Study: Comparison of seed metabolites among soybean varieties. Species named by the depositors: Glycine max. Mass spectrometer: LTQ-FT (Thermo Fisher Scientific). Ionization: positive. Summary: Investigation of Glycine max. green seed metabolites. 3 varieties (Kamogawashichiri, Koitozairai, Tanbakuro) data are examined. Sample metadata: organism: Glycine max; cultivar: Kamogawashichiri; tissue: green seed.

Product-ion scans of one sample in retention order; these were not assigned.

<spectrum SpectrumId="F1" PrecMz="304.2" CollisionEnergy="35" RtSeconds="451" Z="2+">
<mz_values>175.2 176.2 215.2 286.2</mz_values>
<intensity_values>999 71 71 98</intensity_values>
</spectrum>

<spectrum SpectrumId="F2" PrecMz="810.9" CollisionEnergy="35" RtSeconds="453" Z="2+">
<mz_values>666.1 667.2 680.1 681.0 722.4 723.1 727.8 736.6 737.6 788.2 789.1 792.9 793.7 994.6 1065.6 1066.6 1164.6 1165.6 1166.7 1221.6 1222.7</mz_values>
<intensity_values>177 41 635 120 103 110 70 999 187 178 46 33 73 42 91 47 212 103 32 80 75</intensity_values>
</spectrum>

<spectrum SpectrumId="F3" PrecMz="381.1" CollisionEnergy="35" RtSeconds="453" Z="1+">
<mz_values>311.9 313.1 314.1</mz_values>
<intensity_values>999 157 95</intensity_values>
</spectrum>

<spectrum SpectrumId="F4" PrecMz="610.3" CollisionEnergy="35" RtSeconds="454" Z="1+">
<mz_values>174.2 195.1 236.2 365.3 366.3 368.2 369.3 397.2 398.3 399.3 434.3 436.2 437.2 448.2 449.2 577.4 578.4 593.3</mz_values>
<intensity_values>31 160 106 142 49 114 30 999 251 33 37 135 40 957 292 252 132 30</intensity_values>
</spectrum>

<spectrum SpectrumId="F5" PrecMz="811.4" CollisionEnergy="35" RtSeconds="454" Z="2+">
<mz_values>665.8 666.6 671.2 679.8 680.7 722.7 723.6 727.8 736.6 737.6 787.9 788.5 793.8 994.5 1065.6 1066.6 1164.6 1165.7 1166.7 1221.6 1222.6</mz_values>
<intensity_values>73 110 33 333 406 119 44 84 999 221 117 115 84 51 92 44 199 146 40 82 66</intensity_values>
</spectrum>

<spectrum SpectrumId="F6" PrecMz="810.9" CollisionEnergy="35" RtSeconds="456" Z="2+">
<mz_values>666.1 667.0 680.1 681.0 722.7 727.8 736.6 737.6 788.1 789.1 793.6 994.6 1065.5 1066.5 1164.6 1165.6 1166.6 1221.5 1222.5</mz_values>
<intensity_values>146 40 533 148 153 39 999 182 135 45 58 54 71 43 183 137 47 72 42</intensity_values>
</spectrum>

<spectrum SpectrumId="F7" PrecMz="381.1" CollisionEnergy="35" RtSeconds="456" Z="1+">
<mz_values>311.3 312.1 313.1 314.0</mz_values>
<intensity_values>124 999 160 121</intensity_values>
</spectrum>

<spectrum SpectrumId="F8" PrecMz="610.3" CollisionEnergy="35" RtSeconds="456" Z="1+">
<mz_values>174.2 195.2 236.2 365.3 366.3 368.2 396.6 397.3 398.3 399.3 434.2 436.3 437.4 448.2 449.3 450.3 577.3 578.4</mz_values>
<intensity_values>30 164 72 131 49 116 111 999 241 31 35 105 34 994 212 39 226 90</intensity_values>
</spectrum>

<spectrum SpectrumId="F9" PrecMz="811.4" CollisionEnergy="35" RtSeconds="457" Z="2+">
<mz_values>308.2 666.2 666.9 679.9 680.6 681.5 722.7 728.1 736.4 737.0 738.2 788.2 789.1 793.3 794.2 994.5 1065.5 1066.7 1164.6 1165.6 1221.7 1222.6</mz_values>
<intensity_values>57 186 60 454 505 70 215 77 851 999 97 261 76 162 72 76 142 84 288 155 149 105</intensity_values>
</spectrum>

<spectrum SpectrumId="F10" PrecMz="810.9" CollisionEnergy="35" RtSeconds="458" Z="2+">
<mz_values>665.8 666.6 671.7 679.8 680.6 681.5 722.6 723.5 728.1 736.6 737.5 788.2 792.8 793.7 994.4 1065.6 1066.6 1164.6 1165.6 1166.7 1221.6 1222.6</mz_values>
<intensity_values>114 117 35 358 316 42 179 41 47 999 155 124 42 61 40 75 56 192 108 42 96 68</intensity_values>
</spectrum>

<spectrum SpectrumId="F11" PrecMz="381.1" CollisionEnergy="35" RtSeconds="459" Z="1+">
<mz_values>312.0 313.0 314.1</mz_values>
<intensity_values>999 114 86</intensity_values>
</spectrum>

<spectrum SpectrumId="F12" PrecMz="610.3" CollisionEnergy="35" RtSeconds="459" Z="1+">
<mz_values>195.1 224.2 236.3 365.2 366.4 368.3 369.3 395.3 397.2 398.3 399.3 436.2 448.3 449.3 577.3 578.3 579.3 592.1</mz_values>
<intensity_values>182 46 84 119 54 109 36 31 999 275 34 97 934 229 208 101 30 31</intensity_values>
</spectrum>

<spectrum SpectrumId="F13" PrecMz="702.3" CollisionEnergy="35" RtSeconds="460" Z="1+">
<mz_values>343.1 360.8 397.1 465.4 505.0 510.1 522.6 606.5 683.1</mz_values>
<intensity_values>999 351 272 308 86 113 151 421 289</intensity_values>
</spectrum>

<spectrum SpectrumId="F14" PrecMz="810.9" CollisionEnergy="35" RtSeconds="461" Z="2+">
<mz_values>308.2 665.8 666.6 679.8 680.6 681.5 722.7 728.1 736.6 737.6 788.3 793.5 994.5 995.5 1065.5 1066.6 1164.6 1165.7 1166.9 1221.7 1222.7</mz_values>
<intensity_values>33 138 105 369 379 39 138 57 999 176 163 109 47 35 71 62 196 138 31 94 54</intensity_values>
</spectrum>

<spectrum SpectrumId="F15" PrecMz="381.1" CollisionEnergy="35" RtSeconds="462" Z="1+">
<mz_values>311.9 312.9 314.1</mz_values>
<intensity_values>999 132 97</intensity_values>
</spectrum>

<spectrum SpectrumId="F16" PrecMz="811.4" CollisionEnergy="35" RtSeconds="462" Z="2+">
<mz_values>308.3 666.2 666.9 680.0 681.0 722.7 723.5 736.6 737.6 788.1 789.0 793.7 994.4 1065.5 1066.5 1164.5 1165.6 1166.7 1221.6 1222.6</mz_values>
<intensity_values>41 176 36 548 107 163 35 999 191 167 44 81 46 67 36 160 106 38 79 39</intensity_values>
</spectrum>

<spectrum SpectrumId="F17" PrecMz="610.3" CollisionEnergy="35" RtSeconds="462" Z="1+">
<mz_values>195.1 236.3 365.4 366.4 368.1 395.3 397.2 398.3 399.4 404.3 434.3 436.2 448.2 449.3 450.3 577.3 578.4 592.4</mz_values>
<intensity_values>155 83 135 38 115 34 999 287 40 34 34 132 949 254 46 243 65 34</intensity_values>
</spectrum>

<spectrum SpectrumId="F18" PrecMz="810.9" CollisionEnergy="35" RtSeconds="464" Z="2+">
<mz_values>666.1 680.1 681.2 722.4 723.2 727.8 736.4 737.1 738.1 780.3 788.2 789.0 792.9 793.8 994.5 1065.6 1066.6 1164.6 1165.6 1166.5 1221.6 1222.6</mz_values>
<intensity_values>312 999 180 171 136 82 989 998 110 53 296 67 75 84 62 122 81 351 145 43 138 163</intensity_values>
</spectrum>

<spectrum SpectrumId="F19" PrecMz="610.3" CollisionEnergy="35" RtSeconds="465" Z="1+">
<mz_values>195.1 224.3 236.2 365.3 366.3 368.1 369.3 395.1 397.2 398.3 436.3 448.3 449.3 450.3 577.3 578.3 593.3</mz_values>
<intensity_values>195 31 82 161 40 94 30 35 999 260 130 972 226 37 201 85 53</intensity_values>
</spectrum>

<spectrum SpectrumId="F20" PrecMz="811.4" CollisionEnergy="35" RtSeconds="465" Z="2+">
<mz_values>308.3 665.8 666.5 679.8 680.5 722.6 727.7 736.6 737.6 788.2 789.1 793.2 794.1 994.6 995.5 1065.5 1066.6 1164.6 1165.5 1166.7 1221.6 1222.6</mz_values>
<intensity_values>43 86 99 297 372 143 47 999 221 189 37 82 63 49 31 84 37 218 96 43 84 75</intensity_values>
</spectrum>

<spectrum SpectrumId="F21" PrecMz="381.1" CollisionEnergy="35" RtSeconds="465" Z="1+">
<mz_values>311.2 312.0 313.0 314.1</mz_values>
<intensity_values>128 999 144 115</intensity_values>
</spectrum>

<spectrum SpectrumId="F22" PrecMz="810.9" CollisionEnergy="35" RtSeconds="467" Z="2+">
<mz_values>666.1 666.9 680.1 680.9 722.8 727.8 736.6 737.6 788.1 789.2 793.2 794.1 994.5 1065.6 1066.6 1164.6 1165.5 1166.5 1221.6 1222.6</mz_values>
<intensity_values>196 45 666 114 180 51 999 197 155 34 79 33 65 72 44 179 104 36 62 71</intensity_values>
</spectrum>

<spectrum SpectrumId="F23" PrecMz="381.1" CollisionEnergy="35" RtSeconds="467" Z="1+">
<mz_values>311.9 313.0 314.0</mz_values>
<intensity_values>999 115 102</intensity_values>
</spectrum>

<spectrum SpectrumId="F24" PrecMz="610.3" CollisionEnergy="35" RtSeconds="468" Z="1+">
<mz_values>174.1 195.2 236.3 365.4 366.4 368.2 396.4 397.3 398.4 399.3 404.2 436.2 437.3 448.3 449.3 450.4 577.3 578.3 592.3</mz_values>
<intensity_values>35 154 86 104 47 87 99 999 262 31 30 137 35 966 229 43 239 87 37</intensity_values>
</spectrum>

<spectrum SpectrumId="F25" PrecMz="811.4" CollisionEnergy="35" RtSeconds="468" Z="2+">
<mz_values>308.2 665.8 666.6 680.1 681.2 722.7 723.5 728.2 736.7 737.6 788.1 789.1 793.6 994.5 1065.6 1164.6 1165.7 1221.6 1222.6</mz_values>
<intensity_values>32 79 81 612 96 120 32 43 999 218 199 40 69 51 96 152 110 69 55</intensity_values>
</spectrum>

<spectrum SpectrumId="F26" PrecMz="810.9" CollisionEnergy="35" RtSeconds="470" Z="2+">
<mz_values>666.2 667.3 680.1 681.1 722.6 723.6 727.8 736.4 737.1 738.0 787.8 788.6 793.4 994.6 995.6 1065.6 1066.5 1164.6 1165.6 1166.6 1221.6 1222.8</mz_values>
<intensity_values>269 56 999 168 229 90 100 955 888 89 129 140 173 90 54 167 71 268 197 45 137 84</intensity_values>
</spectrum>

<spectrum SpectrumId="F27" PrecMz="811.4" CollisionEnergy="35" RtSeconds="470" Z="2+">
<mz_values>666.1 667.2 679.8 680.5 681.2 722.6 723.7 727.7 736.7 737.5 738.1 788.1 789.1 792.9 793.6 994.5 1065.6 1066.6 1164.6 1165.6 1221.6 1222.6</mz_values>
<intensity_values>154 46 345 266 87 135 43 58 999 174 80 169 48 43 65 45 87 45 211 108 76 53</intensity_values>
</spectrum>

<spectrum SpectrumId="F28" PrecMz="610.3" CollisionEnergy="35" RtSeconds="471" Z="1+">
<mz_values>174.1 195.2 236.3 365.2 366.2 368.3 395.3 397.2 398.3 436.2 448.2 449.3 577.4 578.3 591.4</mz_values>
<intensity_values>30 152 55 128 39 101 32 999 221 166 898 239 246 78 34</intensity_values>
</spectrum>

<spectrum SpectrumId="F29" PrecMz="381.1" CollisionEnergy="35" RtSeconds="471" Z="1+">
<mz_values>312.0 313.0 314.1</mz_values>
<intensity_values>999 137 97</intensity_values>
</spectrum>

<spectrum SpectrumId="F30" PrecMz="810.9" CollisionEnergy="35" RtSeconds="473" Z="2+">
<mz_values>308.3 665.8 666.5 679.8 680.6 722.4 723.2 736.3 737.1 738.0 788.0 788.7 793.3 994.5 1065.5 1066.5 1164.6 1165.6 1166.6 1221.6 1222.6 1223.5</mz_values>
<intensity_values>82 148 192 576 528 170 148 999 852 95 173 144 76 70 131 80 393 226 64 174 143 65</intensity_values>
</spectrum>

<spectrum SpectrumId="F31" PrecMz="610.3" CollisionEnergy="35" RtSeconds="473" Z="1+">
<mz_values>195.2 236.2 365.3 366.3 368.2 395.3 397.2 398.3 399.4 436.3 448.2 449.3 577.3 578.4 592.4</mz_values>
<intensity_values>163 59 133 57 134 32 999 250 34 134 956 246 228 95 31</intensity_values>
</spectrum>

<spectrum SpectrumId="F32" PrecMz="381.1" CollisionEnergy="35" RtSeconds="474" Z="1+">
<mz_values>312.0 313.0 314.0</mz_values>
<intensity_values>999 153 105</intensity_values>
</spectrum>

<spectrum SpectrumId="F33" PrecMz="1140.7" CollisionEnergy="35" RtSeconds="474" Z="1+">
<mz_values>1010.6 1081.6 1082.7 1083.6 1084.7 1111.7 1121.7 1122.7 1123.7</mz_values>
<intensity_values>36 999 560 233 43 37 331 231 114</intensity_values>
</spectrum>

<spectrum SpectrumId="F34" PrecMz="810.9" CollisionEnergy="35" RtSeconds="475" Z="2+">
<mz_values>308.2 665.8 666.6 679.9 680.6 681.6 722.3 723.0 736.4 737.1 738.2 788.2 789.0 793.2 794.1 994.6 1065.6 1164.6 1165.6 1166.7 1221.6 1222.6</mz_values>
<intensity_values>68 192 155 676 559 78 141 157 999 870 78 300 63 140 60 84 133 283 198 94 133 91</intensity_values>
</spectrum>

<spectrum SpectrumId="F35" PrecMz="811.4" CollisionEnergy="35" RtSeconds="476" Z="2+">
<mz_values>308.2 665.9 666.8 680.1 681.1 722.7 723.5 727.8 736.5 737.1 738.1 787.8 788.5 792.8 793.7 994.4 1065.5 1164.6 1165.5 1166.6 1221.6 1222.6</mz_values>
<intensity_values>49 221 128 940 180 198 59 92 999 791 83 121 117 51 114 45 148 240 155 67 172 99</intensity_values>
</spectrum>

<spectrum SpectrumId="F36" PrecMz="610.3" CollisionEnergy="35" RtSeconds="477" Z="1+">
<mz_values>174.1 195.2 224.3 236.1 365.2 366.3 368.3 397.2 398.3 399.4 436.2 437.3 448.2 449.3 450.3 577.3 578.3 592.3</mz_values>
<intensity_values>34 182 32 80 119 54 101 999 242 40 95 35 924 221 31 233 87 34</intensity_values>
</spectrum>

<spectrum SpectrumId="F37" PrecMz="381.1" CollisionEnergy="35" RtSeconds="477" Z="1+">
<mz_values>311.9 313.0 314.0</mz_values>
<intensity_values>999 136 105</intensity_values>
</spectrum>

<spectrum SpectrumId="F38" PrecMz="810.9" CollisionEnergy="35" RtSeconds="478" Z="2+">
<mz_values>308.3 665.9 666.6 680.1 681.1 722.7 727.6 728.3 736.3 737.1 788.1 789.2 793.5 994.6 1065.5 1066.5 1164.7 1165.7 1166.8 1221.6 1222.6 1358.7</mz_values>
<intensity_values>83 170 148 938 205 302 137 55 992 999 364 65 93 53 157 97 402 161 57 114 131 52</intensity_values>
</spectrum>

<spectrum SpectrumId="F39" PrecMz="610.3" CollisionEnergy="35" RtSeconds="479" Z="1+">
<mz_values>195.2 224.1 236.3 365.2 366.2 368.3 395.3 396.7 397.3 398.3 434.3 436.4 448.3 449.3 450.4 577.3 578.4 592.3</mz_values>
<intensity_values>186 32 80 122 50 99 34 155 958 263 36 116 999 222 39 225 99 32</intensity_values>
</spectrum>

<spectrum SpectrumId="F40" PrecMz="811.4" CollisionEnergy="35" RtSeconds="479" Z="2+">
<mz_values>666.1 667.2 680.1 681.0 722.4 723.1 727.7 736.6 737.8 788.2 789.1 792.9 793.7 994.5 995.5 1065.6 1066.5 1164.5 1165.6 1166.8 1221.6 1222.6</mz_values>
<intensity_values>145 41 574 124 116 105 80 999 206 165 73 47 80 45 37 103 35 160 136 37 68 70</intensity_values>
</spectrum>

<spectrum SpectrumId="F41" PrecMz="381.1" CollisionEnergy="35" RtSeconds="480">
<mz_values>312.0 313.0 314.1</mz_values>
<intensity_values>999 113 87</intensity_values>
</spectrum>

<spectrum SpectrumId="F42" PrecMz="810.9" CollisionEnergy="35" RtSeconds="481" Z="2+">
<mz_values>308.3 666.0 667.1 680.2 681.2 722.4 723.2 727.7 736.6 737.5 738.2 788.2 793.6 994.5 995.5 1065.5 1066.6 1164.6 1165.6 1166.5 1221.6 1222.6</mz_values>
<intensity_values>36 155 63 712 160 131 84 60 999 183 45 142 90 57 39 84 64 179 106 37 109 68</intensity_values>
</spectrum>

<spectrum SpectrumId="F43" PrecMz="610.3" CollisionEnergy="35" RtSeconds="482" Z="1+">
<mz_values>195.1 236.2 365.2 366.3 368.3 397.3 398.3 399.5 436.3 437.3 448.3 449.3 450.4 577.3 578.4 592.3</mz_values>
<intensity_values>149 74 126 41 114 961 271 35 135 42 999 223 42 233 81 39</intensity_values>
</spectrum>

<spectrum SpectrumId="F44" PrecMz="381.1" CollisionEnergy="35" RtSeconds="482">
<mz_values>311.9 313.0 314.1</mz_values>
<intensity_values>999 124 96</intensity_values>
</spectrum>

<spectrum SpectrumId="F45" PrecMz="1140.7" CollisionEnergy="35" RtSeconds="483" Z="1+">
<mz_values>1010.6 1011.6 1053.7 1081.6 1082.7 1083.7 1084.8 1111.8 1121.8 1122.7 1123.6</mz_values>
<intensity_values>38 47 54 999 666 213 58 39 374 236 105</intensity_values>
</spectrum>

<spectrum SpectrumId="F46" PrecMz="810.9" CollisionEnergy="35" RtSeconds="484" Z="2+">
<mz_values>308.4 666.1 667.1 680.1 681.1 722.6 727.7 736.6 737.6 787.8 788.6 793.3 994.5 1065.5 1066.6 1164.5 1165.6 1166.6 1221.5 1222.7</mz_values>
<intensity_values>36 159 34 614 132 122 60 999 183 111 103 74 56 95 40 170 125 40 74 58</intensity_values>
</spectrum>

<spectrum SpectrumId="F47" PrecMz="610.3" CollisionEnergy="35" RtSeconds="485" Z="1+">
<mz_values>174.2 195.1 236.2 365.3 366.3 368.2 396.2 397.3 398.3 399.4 436.3 437.3 448.2 449.2 450.3 577.4 578.3 592.3</mz_values>
<intensity_values>30 176 84 128 54 101 63 965 246 35 140 34 999 276 33 259 85 40</intensity_values>
</spectrum>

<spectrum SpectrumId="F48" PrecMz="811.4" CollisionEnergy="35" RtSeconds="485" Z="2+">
<mz_values>665.8 666.5 667.3 680.1 681.0 682.1 722.6 723.6 736.6 737.6 787.8 788.6 789.5 793.4 994.4 1065.6 1066.5 1164.6 1165.6 1166.6 1221.5 1222.6</mz_values>
<intensity_values>127 106 38 643 129 35 194 48 999 187 85 139 31 111 46 83 51 212 118 51 70 54</intensity_values>
</spectrum>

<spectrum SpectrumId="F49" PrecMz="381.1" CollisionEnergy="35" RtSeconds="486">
<mz_values>311.3 312.0 313.0 314.1</mz_values>
<intensity_values>88 999 137 100</intensity_values>
</spectrum>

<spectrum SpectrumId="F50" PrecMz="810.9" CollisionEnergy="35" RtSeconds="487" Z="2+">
<mz_values>665.8 666.6 680.1 681.0 722.7 723.7 727.7 736.7 737.5 788.0 788.7 793.2 994.5 1065.5 1066.6 1164.6 1165.6 1221.7 1222.6</mz_values>
<intensity_values>108 105 534 70 225 33 68 999 193 98 67 59 51 76 42 172 116 82 50</intensity_values>
</spectrum>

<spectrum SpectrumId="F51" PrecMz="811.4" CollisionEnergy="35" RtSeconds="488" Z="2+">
<mz_values>308.3 666.2 680.1 681.0 722.4 723.1 727.8 736.4 737.1 738.0 788.1 789.1 792.9 793.8 994.6 1065.5 1066.5 1164.6 1165.6 1166.7 1221.5 1222.6</mz_values>
<intensity_values>53 259 863 198 128 114 129 862 999 111 277 64 62 102 81 108 83 260 200 47 125 87</intensity_values>
</spectrum>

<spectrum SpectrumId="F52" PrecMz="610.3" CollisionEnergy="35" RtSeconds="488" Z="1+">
<mz_values>195.2 224.1 236.3 365.1 366.2 368.2 397.2 398.3 434.3 436.3 437.2 448.3 449.3 450.2 577.4 578.4 592.3</mz_values>
<intensity_values>150 32 60 134 36 93 999 251 32 147 34 884 225 34 222 63 32</intensity_values>
</spectrum>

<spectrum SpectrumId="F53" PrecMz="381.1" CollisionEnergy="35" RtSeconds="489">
<mz_values>311.3 312.1 313.1 314.1</mz_values>
<intensity_values>114 999 139 102</intensity_values>
</spectrum>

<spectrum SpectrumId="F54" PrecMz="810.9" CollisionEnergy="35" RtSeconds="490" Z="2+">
<mz_values>665.8 666.6 680.1 681.1 722.7 723.5 727.6 736.6 737.5 788.0 788.9 793.3 794.1 994.5 1065.5 1066.6 1164.6 1165.5 1166.6 1221.7 1222.6 1223.6</mz_values>
<intensity_values>117 117 729 110 165 45 64 999 276 158 84 58 48 45 102 79 256 136 44 92 72 38</intensity_values>
</spectrum>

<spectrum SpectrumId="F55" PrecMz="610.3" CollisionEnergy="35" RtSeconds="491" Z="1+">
<mz_values>195.1 236.2 348.3 365.2 368.3 396.4 397.3 398.4 399.3 436.2 437.3 448.3 449.3 450.3 577.3 578.4 592.3</mz_values>
<intensity_values>181 68 30 128 115 74 999 253 45 119 35 987 233 54 208 78 44</intensity_values>
</spectrum>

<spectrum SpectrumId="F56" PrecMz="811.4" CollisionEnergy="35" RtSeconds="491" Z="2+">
<mz_values>666.2 667.0 680.1 681.0 722.7 723.7 727.4 728.2 736.6 737.6 787.9 788.6 793.8 994.5 1065.5 1066.7 1164.5 1165.6 1166.7 1221.6 1222.7</mz_values>
<intensity_values>137 33 513 115 147 39 42 37 999 204 81 112 59 47 65 39 178 108 45 81 42</intensity_values>
</spectrum>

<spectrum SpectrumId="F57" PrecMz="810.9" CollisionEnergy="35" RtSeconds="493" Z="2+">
<mz_values>666.1 667.3 680.1 681.1 722.7 723.6 727.6 728.4 736.6 737.6 788.1 789.1 793.3 794.0 1065.5 1066.6 1164.5 1165.7 1166.7 1221.6 1222.6</mz_values>
<intensity_values>202 40 628 112 115 36 64 31 999 209 184 49 83 39 90 38 218 131 53 94 51</intensity_values>
</spectrum>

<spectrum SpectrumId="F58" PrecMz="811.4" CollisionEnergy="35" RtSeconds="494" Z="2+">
<mz_values>456.4 666.1 680.1 681.1 722.7 727.9 736.7 737.6 788.1 789.1 793.3 794.1 994.5 1065.6 1066.6 1164.6 1165.6 1166.7 1221.6 1222.6</mz_values>
<intensity_values>32 158 500 128 113 44 999 138 140 63 76 39 39 97 59 160 93 31 85 51</intensity_values>
</spectrum>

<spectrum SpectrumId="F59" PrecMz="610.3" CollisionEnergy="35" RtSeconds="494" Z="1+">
<mz_values>195.2 236.3 365.2 366.3 368.3 395.3 396.4 397.3 398.4 399.5 436.2 437.3 448.2 449.4 450.4 577.4 578.4 592.3</mz_values>
<intensity_values>165 58 192 41 100 32 65 988 281 37 145 31 999 256 54 264 80 35</intensity_values>
</spectrum>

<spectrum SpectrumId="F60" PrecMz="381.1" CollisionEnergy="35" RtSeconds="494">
<mz_values>312.0 313.0 314.1</mz_values>
<intensity_values>999 149 79</intensity_values>
</spectrum>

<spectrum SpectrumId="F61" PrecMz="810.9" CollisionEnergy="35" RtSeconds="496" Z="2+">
<mz_values>666.1 667.1 680.1 681.1 722.5 723.7 728.2 736.6 737.7 788.1 789.1 793.4 994.5 1065.4 1066.6 1164.6 1165.6 1166.6 1221.5 1222.6</mz_values>
<intensity_values>173 36 508 158 192 35 73 999 152 174 40 79 48 90 36 176 93 40 90 56</intensity_values>
</spectrum>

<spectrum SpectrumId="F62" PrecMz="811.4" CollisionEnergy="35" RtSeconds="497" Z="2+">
<mz_values>665.9 666.6 680.1 681.1 722.7 723.6 736.4 737.1 738.1 787.9 788.5 793.2 794.0 994.5 1065.6 1066.6 1164.6 1165.6 1166.7 1221.6 1222.6 1223.7</mz_values>
<intensity_values>151 134 927 181 227 59 873 999 98 141 137 155 54 56 111 95 296 156 77 105 91 65</intensity_values>
</spectrum>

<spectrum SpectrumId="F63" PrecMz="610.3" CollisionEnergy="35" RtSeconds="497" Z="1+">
<mz_values>195.0 236.2 365.2 366.3 368.4 396.4 397.3 398.3 399.4 436.2 448.3 449.3 450.4 577.3 578.4 592.2</mz_values>
<intensity_values>167 80 109 36 68 32 999 235 41 161 892 222 41 239 52 33</intensity_values>
</spectrum>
